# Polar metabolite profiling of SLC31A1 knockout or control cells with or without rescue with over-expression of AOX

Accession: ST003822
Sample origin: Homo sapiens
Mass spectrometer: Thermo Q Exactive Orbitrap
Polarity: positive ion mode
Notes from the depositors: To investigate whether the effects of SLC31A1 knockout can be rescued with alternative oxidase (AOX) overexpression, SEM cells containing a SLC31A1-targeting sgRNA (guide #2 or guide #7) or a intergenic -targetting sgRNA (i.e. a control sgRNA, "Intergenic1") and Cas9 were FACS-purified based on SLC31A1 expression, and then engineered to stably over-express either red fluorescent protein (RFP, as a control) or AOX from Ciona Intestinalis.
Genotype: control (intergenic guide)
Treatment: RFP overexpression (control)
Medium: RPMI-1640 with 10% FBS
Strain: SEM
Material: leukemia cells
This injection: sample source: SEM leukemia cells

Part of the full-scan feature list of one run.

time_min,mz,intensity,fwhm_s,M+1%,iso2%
6.85,308.097,5.7e4,9,-,-
6.85,201.051,5.6e4,15,-,-
6.85,332.097,5.5e4,24,-,-
6.85,322.112,5.2e4,9,-,-
6.85,256.082,4.9e4,10,-,-
6.85,267.108,4.5e4,6,-,-
6.88,191.103,3.4e5,15,-,-
6.88,282.083,3.4e5,15,-,-
6.88,306.081,2.2e5,15,-,-
6.88,183.076,1.8e5,21,-,-
6.88,187.108,1.7e5,18,-,-
6.88,377.117,1.2e5,18,-,-
6.88,359.107,1.2e5,21,-,-
6.88,274.080,1.2e5,13,-,-
6.88,538.005,1.1e5,18,-,-
6.88,510.144,9.6e4,12,-,-
6.88,205.118,9.2e4,18,-,-
6.88,361.075,8.3e4,16,-,-
6.88,205.082,8.2e4,10,-,-
6.88,319.081,7.9e4,6,-,-
6.88,333.081,7.4e4,28,-,-
6.88,487.107,7.3e4,16,-,-
6.88,431.092,7.3e4,21,-,-
6.88,326.107,6.8e4,24,-,-
6.88,331.063,6.4e4,16,-,-
6.88,328.063,6.3e4,7,-,-
6.88,165.066,6.2e4,25,-,-
6.88,274.092,6.2e4,15,-,-
6.88,335.107,6.0e4,7,-,-
6.88,216.098,6.0e4,7,-,-
6.88,380.117,6.0e4,6,-,-
6.88,538.141,5.7e4,12,-,-
6.88,355.063,5.6e4,7,-,-
6.88,215.103,4.4e4,13,-,-
6.90,320.077,2.7e5,12,-,-
6.90,272.076,1.7e5,21,-,-
6.90,123.097,1.2e5,13,-,-
6.90,424.144,1.0e5,15,-,-
6.90,331.112,9.8e4,24,-,-
6.90,408.112,9.1e4,21,-,-
6.90,127.050,8.2e4,22,-,-
6.90,168.085,7.9e4,15,-,-
6.90,409.084,6.9e4,15,-,-
6.90,396.112,6.6e4,15,-,-
6.90,297.107,5.8e4,10,-,-
6.93,463.088,2.2e5,16,-,-
6.93,244.079,1.7e5,18,-,-
6.93,233.065,1.6e5,21,-,-
6.93,217.118,1.3e5,21,-,-
6.93,259.092,1.2e5,25,-,-
6.93,288.071,9.0e4,12,-,-
6.93,442.154,6.3e4,9,-,-
6.93,462.091,6.0e4,10,-,-
6.93,394.132,4.1e4,12,-,-
6.95,160.133,3.2e5,15,-,-
6.95,297.068,1.7e5,24,-,-
6.95,154.050,1.7e5,21,-,-
6.95,222.116,1.4e5,48,-,-
6.95,261.144,1.4e5,21,-,-
6.95,344.096,8.8e4,36,-,-
6.95,417.064,8.8e4,22,-,-
6.95,380.154,7.9e4,12,-,-
6.95,404.117,7.6e4,10,-,-
6.95,347.107,7.1e4,21,-,-
6.95,393.101,6.9e4,15,-,-
6.95,344.057,6.5e4,31,-,-
6.95,466.154,6.4e4,10,-,-
6.95,304.149,6.4e4,16,-,-
6.95,582.145,6.2e4,16,-,-
6.95,313.102,5.7e4,27,-,-
6.95,374.107,5.5e4,10,-,-
6.95,343.063,5.4e4,19,-,-
6.95,480.133,5.0e4,7,-,-
6.95,237.169,4.2e4,24,-,-
6.98,345.080,1.9e5,84,-,-
6.98,167.154,1.9e5,63,-,-
6.98,461.358,1.3e5,54,-,-
6.98,138.055,1.2e5,55,-,-
6.98,166.050,1.1e5,13,-,-
6.98,386.168,9.0e4,19,-,-
6.98,444.378,8.6e4,45,-,-
6.98,480.114,8.3e4,21,-,-
6.98,506.149,8.3e4,7,-,-
6.98,155.010,8.2e4,12,-,-
6.98,432.148,7.7e4,10,-,-
6.98,428.138,7.4e4,12,-,-
6.98,478.154,6.6e4,9,-,-
6.98,150.027,5.9e4,22,-,-
6.98,198.076,5.4e4,16,-,-
6.98,314.086,5.2e4,15,-,-
6.98,457.059,4.3e4,10,-,-
7.00,117.068,3.8e5,10,-,-
7.00,116.063,1.5e5,21,-,-
7.00,462.160,1.3e5,25,-,-
7.00,389.122,1.2e5,30,-,-
7.00,327.069,1.2e5,18,-,-
7.00,485.070,1.2e5,22,-,-
7.00,494.150,9.3e4,30,-,-
7.00,136.039,8.7e4,25,-,-
7.00,391.122,8.6e4,21,-,-
7.00,420.148,8.3e4,12,-,-
7.00,162.009,7.4e4,25,-,-
7.00,232.101,5.1e4,19,-,-
7.00,482.149,4.9e4,10,-,-
7.00,122.048,3.8e4,10,-,-
7.03,116.065,3.3e5,21,-,-
7.03,116.037,3.3e5,16,-,-
7.03,122.089,8.7e4,13,-,-
7.03,380.089,7.7e4,60,-,-
7.03,442.099,7.5e4,19,-,-
7.03,181.050,6.6e4,22,-,-
7.03,378.163,6.4e4,10,-,-
7.03,79.029,6.2e4,134,-,-
7.03,143.154,5.9e4,19,-,-
7.03,357.044,5.8e4,15,-,-
7.03,527.097,5.6e4,19,-,-
7.03,175.090,5.1e4,45,-,-
7.05,157.097,3.6e5,18,-,-
7.05,648.190,1.5e5,10,-,-
7.05,194.102,1.3e5,24,-,-
7.05,179.034,7.4e4,21,-,-
7.05,329.047,5.7e4,15,-,-
7.05,259.081,5.3e4,18,-,-
7.08,390.119,3.7e5,34,-,-
7.08,183.029,2.4e5,22,-,-
7.08,219.019,1.2e5,15,-,-
7.08,230.140,1.2e5,100,-,-
7.08,490.154,1.2e5,15,-,-
7.08,95.060,8.9e4,45,-,-
7.08,170.045,7.2e4,52,-,-
7.08,578.150,6.7e4,7,-,-
7.08,160.097,6.4e4,60,-,-
7.08,367.061,6.1e4,18,-,-
7.08,263.188,5.8e4,9,-,-
7.08,208.154,5.8e4,44,-,-
7.08,188.128,5.2e4,18,-,-
7.10,279.071,2.3e5,60,-,-
7.10,209.044,2.3e5,25,-,-
7.10,113.023,1.3e5,21,-,-
7.10,515.119,9.6e4,16,-,-
7.10,121.087,9.3e4,15,-,-
7.10,482.112,6.7e4,15,-,-
7.10,127.039,4.7e4,15,-,-
7.10,71.012,4.5e4,18,-,-
7.13,308.133,3.6e5,36,-,-
7.13,289.072,2.1e5,30,-,-
7.13,141.018,1.9e5,24,-,-
7.13,499.066,1.5e5,16,-,-
7.13,533.131,1.4e5,19,-,-
7.13,169.061,1.2e5,37,-,-
7.13,155.034,1.2e5,27,-,-
7.13,158.092,1.1e5,21,-,-
7.13,652.185,9.9e4,6,-,-
7.13,492.151,8.6e4,9,-,-
7.13,130.123,8.5e4,37,-,-
7.13,244.093,7.6e4,24,-,-
7.13,554.112,7.4e4,16,-,-
7.13,460.203,7.2e4,55,-,-
7.13,179.081,7.2e4,33,-,-
7.13,211.071,6.4e4,18,-,-
7.13,349.086,5.7e4,19,-,-
7.13,271.062,5.3e4,22,-,-
7.13,215.103,4.7e4,12,-,-
7.13,250.085,4.6e4,13,-,-
7.15,241.154,3.5e5,21,-,-
7.15,555.110,2.8e5,19,30,-
7.15,159.186,6.3e4,79,-,-
7.15,307.039,6.1e4,19,-,-
7.15,496.147,5.6e4,18,-,-
7.15,380.166,4.1e4,13,-,-
7.18,230.066,1.7e5,82,-,-
7.18,389.030,1.5e5,27,-,-
7.18,377.087,1.2e5,15,-,-
7.18,85.028,1.0e5,18,-,-
7.18,326.084,9.0e4,25,-,-
7.18,466.154,5.1e4,38,-,-
7.20,367.048,2.8e5,36,-,-
7.20,263.091,2.3e5,21,-,-
7.20,263.095,2.2e5,24,-,-
7.20,333.128,1.7e5,69,-,-
7.20,173.044,1.5e5,21,-,-
7.20,399.068,1.1e5,18,-,-
7.20,571.085,8.0e4,19,-,-
7.20,199.060,7.2e4,54,-,-
7.20,235.100,6.8e4,60,-,-
7.20,198.048,6.0e4,18,-,-
7.20,577.092,5.9e4,12,-,-
7.20,136.022,5.8e4,47,-,-
7.20,358.367,4.7e4,10,-,-
7.20,136.112,3.7e4,12,-,-
7.23,130.159,2.1e5,100,-,-
7.23,383.136,1.6e5,45,-,-
7.23,120.070,5.6e4,19,-,-
7.23,188.055,5.4e4,19,-,-
7.23,91.054,5.1e4,13,-,-
7.23,73.028,5.0e4,22,-,-
7.23,168.085,4.6e4,15,-,-
7.25,301.031,1.2e5,25,-,-
7.25,233.135,8.4e4,13,-,-
7.25,194.113,6.7e4,9,-,-
7.28,187.071,3.6e5,31,-,-
7.28,347.096,3.3e5,79,23,-
7.28,119.049,3.3e5,15,-,-
7.28,147.044,3.1e5,15,-,-
7.28,319.063,2.9e5,39,-,-
7.28,261.060,2.7e5,46,-,-
7.28,144.096,1.2e5,18,-,-
7.28,118.065,1.1e5,19,-,-
7.28,318.117,1.0e5,30,-,-
7.28,369.078,8.0e4,57,-,-
7.28,399.144,7.8e4,13,-,-
7.28,170.118,6.8e4,76,-,-
7.28,223.108,6.3e4,10,-,-
7.28,263.191,5.8e4,13,-,-
7.28,129.064,5.8e4,9,-,-
7.28,349.038,4.8e4,13,-,-
7.28,198.149,4.6e4,44,-,-
7.28,102.056,3.9e4,9,-,-
7.30,190.035,3.7e5,67,-,-
7.30,150.076,3.0e5,19,-,-
7.30,212.103,2.2e5,18,-,-
7.30,786.157,1.5e5,14,-,-
7.30,428.092,1.1e5,19,-,-
7.30,366.051,8.4e4,31,-,-
7.30,129.092,8.3e4,13,-,-
7.30,227.183,4.4e4,28,-,-
7.30,193.159,4.4e4,25,-,-
7.30,760.576,4.2e4,35,-,-
7.33,128.071,3.3e5,17,-,-
7.33,146.165,7.0e4,42,-,-
7.35,229.154,1.2e5,17,-,-
7.35,144.029,7.9e4,47,-,-
7.35,392.134,5.5e4,9,-,-
7.35,294.054,5.3e4,27,-,-
7.35,193.143,4.1e4,14,-,-
7.35,279.058,3.8e4,15,-,-
7.37,153.066,1.7e5,20,-,-
7.37,201.051,1.1e5,24,-,-
7.37,329.047,6.4e4,29,-,-
7.37,401.068,5.1e4,38,-,-
7.37,142.123,4.4e4,18,-,-
7.37,198.076,4.0e4,23,-,-
7.40,327.102,1.4e5,41,-,-
7.40,234.077,9.8e4,84,-,-
7.42,233.113,1.4e5,29,-,-
7.42,285.071,7.2e4,81,-,-
7.42,680.473,5.9e4,35,-,-
7.42,229.199,5.6e4,42,-,-
7.45,232.101,5.9e4,24,-,-
7.45,389.068,3.9e4,11,-,-
7.45,279.090,3.7e4,18,-,-
7.45,405.112,3.6e4,14,-,-
7.48,273.108,3.9e4,15,-,-
7.50,89.034,1.2e5,17,-,-
7.50,318.080,7.1e4,97,-,-
7.50,286.054,6.4e4,33,-,-
7.53,302.086,1.4e5,66,-,-
7.53,123.040,1.2e5,38,-,-
7.53,191.103,8.9e4,38,-,-
7.53,246.001,6.8e4,45,-,-
7.53,512.160,6.0e4,27,-,-
7.53,252.097,4.5e4,9,-,-
7.53,218.085,4.4e4,18,-,-
7.53,115.050,4.2e4,17,-,-
7.55,164.067,1.8e5,36,-,-
7.55,177.160,1.0e5,18,-,-
7.55,385.073,1.0e5,27,-,-
7.55,212.165,4.3e4,14,-,-
7.58,236.014,1.4e5,30,-,-
7.58,261.108,9.2e4,54,-,-
7.58,319.112,7.7e4,36,-,-
7.58,214.180,5.1e4,29,-,-
7.58,296.072,5.1e4,18,-,-
7.58,482.149,4.7e4,29,-,-
7.58,377.070,4.7e4,12,-,-
7.58,120.070,4.6e4,8,-,-
7.58,140.034,3.7e4,23,-,-
7.60,170.129,2.0e5,29,-,-
7.60,172.116,7.1e4,151,-,-
7.60,308.097,5.6e4,61,-,-
7.60,162.105,4.1e4,8,-,-
7.60,79.029,3.6e4,8,-,-
7.63,230.113,2.5e5,21,-,-
7.63,160.133,1.9e5,24,-,-
7.63,447.112,1.5e5,32,33,-
7.63,277.089,9.5e4,15,-,-
7.63,258.108,7.6e4,21,-,-
7.63,212.055,6.4e4,51,-,-
7.63,253.092,4.7e4,20,-,-
7.63,360.091,3.7e4,12,-,-
7.65,246.097,2.6e5,27,-,-
7.65,351.042,2.5e5,14,14,-
7.65,205.082,5.4e4,21,-,-
7.65,257.066,3.2e4,9,-,-
7.68,162.076,2.6e5,57,-,-
7.68,144.102,7.6e4,20,-,-
7.68,413.067,7.4e4,63,-,-
7.68,318.128,6.0e4,15,-,-
7.68,443.078,5.8e4,23,-,-
7.68,326.107,3.4e4,12,-,-
7.70,292.083,9.7e4,15,-,-
7.70,510.144,8.2e4,26,-,-
7.70,168.077,7.0e4,26,-,-
7.70,336.128,5.6e4,45,-,-
7.70,469.094,5.3e4,30,-,-
7.70,343.112,4.1e4,35,-,-
7.70,202.180,3.9e4,9,-,-
7.73,173.092,3.6e5,17,-,-
7.73,205.191,1.4e5,109,-,-
7.73,356.118,4.6e4,8,-,-
7.73,417.064,3.9e4,17,-,-
7.75,391.086,2.8e5,32,18,-
7.75,245.076,1.5e5,49,-,-
7.75,256.045,6.7e4,21,-,-
7.75,331.064,5.7e4,32,-,-
7.75,389.068,4.9e4,13,-,-
7.75,396.111,4.3e4,9,-,-
7.75,335.058,3.9e4,11,-,-
7.78,316.063,1.4e5,51,-,-
7.78,243.097,1.3e5,18,-,-
7.78,209.003,7.3e4,14,-,-
7.78,405.112,6.1e4,10,-,-
7.80,359.038,2.6e5,9,-,-
7.80,208.045,2.2e5,70,-,-
7.80,354.082,1.5e5,9,-,-
7.80,178.123,1.1e5,30,-,-
7.80,352.123,8.9e4,76,-,-
7.80,394.104,6.3e4,7,-,-
7.80,372.091,6.1e4,21,-,-
7.80,311.108,6.0e4,15,-,-
7.83,403.097,1.7e5,48,-,-
7.83,213.124,1.5e5,22,-,-
7.83,277.074,1.0e5,34,-,-
7.83,121.040,8.1e4,10,-,-
7.83,358.042,7.3e4,6,-,-
7.83,384.112,6.1e4,12,-,-
7.83,374.998,5.7e4,6,-,-
7.83,258.097,4.8e4,9,-,-
7.83,393.289,4.7e4,47,-,-
7.83,378.101,4.6e4,14,-,-
7.85,172.061,2.3e5,43,-,-
7.85,244.129,1.1e5,18,-,-
7.85,163.071,1.1e5,27,-,-
7.85,370.133,1.0e5,34,-,-
7.85,294.118,9.4e4,16,-,-
7.85,151.029,8.9e4,35,-,-
7.85,384.091,8.8e4,13,-,-
7.85,349.086,7.2e4,29,-,-
7.85,250.988,7.1e4,82,-,-
7.85,287.087,5.3e4,18,-,-
7.85,182.045,4.7e4,15,-,-
7.85,179.064,4.7e4,10,-,-
7.88,331.043,2.6e5,12,-,-
7.88,221.065,1.8e5,13,-,-
7.88,334.112,1.5e5,43,-,-
7.88,329.086,1.1e5,39,-,-
7.88,335.096,1.0e5,48,-,-
7.88,330.047,8.5e4,9,-,-
7.88,270.118,5.5e4,25,-,-
7.90,124.087,3.6e5,158,-,-
7.90,215.055,3.2e5,30,-,-
7.90,385.127,3.0e5,13,23,-
7.90,216.050,2.8e5,13,-,-
7.90,326.088,2.3e5,10,-,-
7.90,196.060,1.8e5,36,-,-
7.90,500.105,1.6e5,10,-,-
7.90,333.059,1.4e5,12,-,-
7.90,374.107,9.8e4,40,-,-
7.90,217.071,9.6e4,42,-,-
7.90,305.001,9.0e4,12,-,-
7.90,191.978,8.9e4,13,-,-
7.90,154.044,8.9e4,28,-,-
7.90,161.165,7.9e4,46,-,-
7.90,304.113,7.0e4,27,-,-
7.90,368.117,6.9e4,46,-,-
7.90,143.154,6.2e4,45,-,-
7.90,354.102,5.9e4,37,-,-
7.93,363.091,3.1e5,25,-,-
7.93,149.027,2.9e5,13,-,-
7.93,247.129,2.2e5,15,-,-
7.93,229.082,1.9e5,48,-,-
7.93,362.107,1.9e5,51,-,-
7.93,471.113,1.5e5,9,-,-
7.93,192.062,1.4e5,25,-,-
7.93,271.092,1.2e5,28,-,-
7.93,325.030,9.6e4,10,-,-
7.93,264.089,8.6e4,24,-,-
7.93,376.133,8.3e4,54,-,-
7.93,332.061,7.0e4,10,-,-
7.93,150.055,4.9e4,19,-,-
7.95,194.118,1.7e5,128,-,-
7.95,302.052,1.4e5,10,-,-
7.95,178.035,1.4e5,46,-,-
7.95,297.097,1.3e5,10,-,-
7.95,400.124,1.2e5,7,-,-
7.95,502.121,1.2e5,12,-,-
7.95,139.039,1.1e5,42,-,-
7.95,319.022,1.1e5,12,-,-
7.95,252.097,8.3e4,45,-,-
7.98,178.071,3.8e5,33,-,-
